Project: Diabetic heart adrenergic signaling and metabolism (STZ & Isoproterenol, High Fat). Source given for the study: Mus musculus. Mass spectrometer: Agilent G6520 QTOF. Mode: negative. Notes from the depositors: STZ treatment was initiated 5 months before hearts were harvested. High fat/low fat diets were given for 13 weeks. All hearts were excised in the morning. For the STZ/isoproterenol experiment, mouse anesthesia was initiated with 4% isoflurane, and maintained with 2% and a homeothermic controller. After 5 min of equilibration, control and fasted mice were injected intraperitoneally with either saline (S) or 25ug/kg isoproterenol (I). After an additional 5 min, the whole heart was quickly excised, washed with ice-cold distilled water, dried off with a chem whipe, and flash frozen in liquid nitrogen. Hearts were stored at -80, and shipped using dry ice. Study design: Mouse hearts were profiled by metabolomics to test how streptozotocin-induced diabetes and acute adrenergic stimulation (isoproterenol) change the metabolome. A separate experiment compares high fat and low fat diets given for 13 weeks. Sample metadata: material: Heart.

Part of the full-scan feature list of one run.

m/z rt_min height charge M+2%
176.963 24.59 7.3e2 - -
476.817 24.59 6.9e2 - -
358.861 24.61 1.1e3 - -
456.806 24.61 1.0e3 - -
216.905 24.61 7.0e2 - -
273.869 24.61 6.7e2 - -
138.927 24.63 1.1e3 - -
408.261 24.63 8.0e2 - -
390.234 24.63 7.0e2 - -
503.254 24.63 6.7e2 - -
176.915 24.64 1.2e3 - -
188.927 24.64 9.4e2 - -
208.057 24.66 7.8e2 - -
991.909 24.66 7.3e2 - -
1121.972 24.68 9.2e2 - -
275.087 24.68 8.9e2 - -
463.247 24.68 8.3e2 - -
489.253 24.69 1.1e3 - -
216.902 24.69 9.1e2 - -
275.091 24.69 9.1e2 - -
276.916 24.74 1.2e3 - -
302.911 24.74 8.3e2 - -
146.016 24.74 8.1e2 - -
434.273 24.74 7.9e2 - -
1004.967 24.74 6.4e2 - -
379.891 24.76 6.5e2 - -
463.250 24.79 8.0e2 - -
316.868 24.81 9.5e2 - -
290.889 24.81 8.2e2 - -
195.021 24.81 6.8e2 - -
275.864 24.81 6.4e2 - -
332.895 24.83 9.2e2 - -
412.804 24.84 1.1e3 - -
254.942 24.84 9.6e2 - -
197.945 24.84 6.8e2 - -
235.907 24.86 8.9e2 - -
325.002 24.88 8.4e2 - -
255.217 24.88 8.2e2 - -
176.965 24.88 7.4e2 - -
318.130 24.88 6.5e2 - -
477.250 24.91 6.8e2 - -
456.810 24.94 1.1e3 - -
254.941 24.94 7.9e2 - -
152.928 24.96 8.8e2 - -
390.232 24.96 7.3e2 - -
177.027 24.97 7.1e2 - -
268.885 25.01 1.2e3 - -
356.975 25.01 8.7e2 - -
463.247 25.01 7.3e2 - -
275.087 25.02 9.0e2 - -
503.249 25.02 7.7e2 - -
353.838 25.04 6.6e2 - -
475.813 25.09 6.9e2 - -
518.820 25.14 1.0e3 - -
441.848 25.14 7.1e2 - -
197.946 25.14 7.0e2 - -
173.064 25.19 8.4e2 - -
447.252 25.19 7.8e2 - -
434.268 25.22 9.3e2 - -
365.869 25.22 8.0e2 - -
132.924 25.22 7.1e2 - -
500.814 25.29 1.0e3 - -
476.817 25.29 6.5e2 - -
350.837 25.31 1.1e3 - -
177.028 25.31 8.7e2 - -
197.944 25.31 8.3e2 - -
263.990 25.31 7.6e2 - -
254.943 25.32 1.0e3 - -
176.916 25.34 1.2e3 - -
196.980 25.34 6.8e2 - -
1159.944 25.34 6.3e2 - -
176.968 25.36 7.1e2 - -
268.883 25.37 1.0e3 - -
408.263 25.37 6.3e2 - -
270.881 25.39 9.4e2 - -
173.062 25.39 6.9e2 - -
176.911 25.41 9.1e2 - -
434.270 25.41 8.4e2 - -
514.922 25.41 7.6e2 - -
280.887 25.41 7.4e2 - -
138.927 25.42 9.7e2 - -
235.908 25.42 8.4e2 - -
447.246 25.42 8.2e2 - -
441.850 25.42 8.1e2 - -
1009.962 25.42 7.8e2 - -
390.232 25.42 7.2e2 - -
283.250 25.42 6.3e2 - -
138.929 25.44 1.2e3 - -
316.867 25.44 1.0e3 - -
253.004 25.44 7.2e2 - -
116.919 25.46 1.0e3 - -
276.915 25.46 1.0e3 - -
216.902 25.46 9.7e2 - -
290.883 25.47 8.1e2 - -
98.944 25.47 8.0e2 - -
247.029 25.51 1.2e3 - -
173.065 25.54 7.6e2 - -
503.254 25.54 6.6e2 - -
356.978 25.56 6.9e2 - -
332.896 25.57 9.4e2 - -
254.889 25.57 7.0e2 - -
1039.990 25.59 9.6e2 - -
208.057 25.59 7.8e2 - -
268.887 25.60 1.1e3 - -
276.913 25.62 1.1e3 - -
416.245 25.64 6.7e2 - -
216.905 25.64 6.5e2 - -
959.926 25.65 8.6e2 - -
578.788 25.67 9.0e2 - -
966.961 25.67 6.5e2 - -
313.891 25.69 1.2e3 - -
475.817 25.69 9.9e2 - -
489.251 25.70 1.0e3 - -
691.946 25.70 8.2e2 - -
316.869 25.70 8.1e2 - -
247.033 25.72 1.0e3 - -
285.029 25.72 6.6e2 - -
514.921 25.74 8.8e2 - -
134.962 25.74 7.5e2 - -
473.247 25.75 6.5e2 - -
412.803 25.77 1.1e3 - -
275.088 25.77 9.4e2 - -
535.783 25.77 6.8e2 - -
394.833 25.77 6.6e2 - -
456.808 25.82 1.2e3 - -
176.968 25.82 8.1e2 - -
476.815 25.82 7.8e2 - -
254.939 25.84 6.9e2 - -
255.216 25.85 7.3e2 - -
254.888 25.85 6.3e2 - -
280.885 25.87 8.1e2 - -
209.918 25.87 8.1e2 - -
276.915 25.89 9.6e2 - -
316.865 25.89 9.5e2 - -
691.944 25.89 8.3e2 - -
263.993 25.89 7.8e2 - -
379.888 25.89 6.5e2 - -
177.027 25.92 7.8e2 - -
518.822 25.94 1.1e3 - -
394.834 25.94 6.5e2 - -
473.826 25.95 7.4e2 - -
120.027 25.95 6.6e2 - -
208.057 25.97 8.6e2 - -
441.851 25.97 8.1e2 - -
500.814 25.99 1.1e3 - -
408.259 25.99 6.9e2 - -
273.867 26.00 9.5e2 - -
235.909 26.00 6.6e2 - -
356.975 26.02 7.3e2 - -
254.945 26.04 7.6e2 - -
247.028 26.05 1.2e3 - -
283.247 26.05 6.3e2 - -
216.901 26.07 7.7e2 - -
197.944 26.09 9.2e2 - -
137.926 26.12 1.0e3 - -
578.788 26.12 9.3e2 - -
188.926 26.12 6.5e2 - -
216.904 26.15 8.5e2 - -
966.960 26.15 6.6e2 - -
276.916 26.17 1.0e3 - -
439.853 26.17 1.0e3 - -
535.781 26.17 6.6e2 - -
514.920 26.19 6.7e2 - -
350.841 26.20 1.1e3 - -
176.908 26.20 1.0e3 - -
456.807 26.20 9.8e2 - -
435.256 26.20 6.6e2 - -
358.863 26.22 1.1e3 - -
192.892 26.22 7.0e2 - -
414.848 26.22 6.6e2 - -
313.888 26.24 9.8e2 - -
297.804 26.24 7.8e2 - -
441.848 26.24 7.2e2 - -
477.247 26.24 6.6e2 - -
254.890 26.25 7.9e2 - -
441.853 26.25 6.7e2 - -
318.865 26.27 1.1e3 - -
711.908 26.28 7.6e2 - -
285.032 26.32 7.9e2 - -
477.244 26.35 1.2e3 - -
208.056 26.35 9.7e2 - -
377.164 26.35 6.3e2 - -
294.873 26.37 1.2e3 - -
116.919 26.38 9.0e2 - -
504.259 26.40 9.6e2 - -
290.887 26.42 1.2e3 - -
430.224 26.42 9.0e2 - -
365.870 26.42 8.3e2 - -
484.210 26.42 6.9e2 - -
235.095 26.42 6.8e2 - -
679.344 26.43 1.1e3 - -
603.289 26.43 8.0e2 - -
485.237 26.43 7.6e2 - -
316.868 26.43 7.4e2 - -
535.253 26.43 7.2e2 - -
500.234 26.45 1.0e3 - -
318.131 26.45 9.5e2 - -
541.260 26.45 9.4e2 - -
543.274 26.47 1.2e3 - -
499.253 26.47 1.1e3 - -
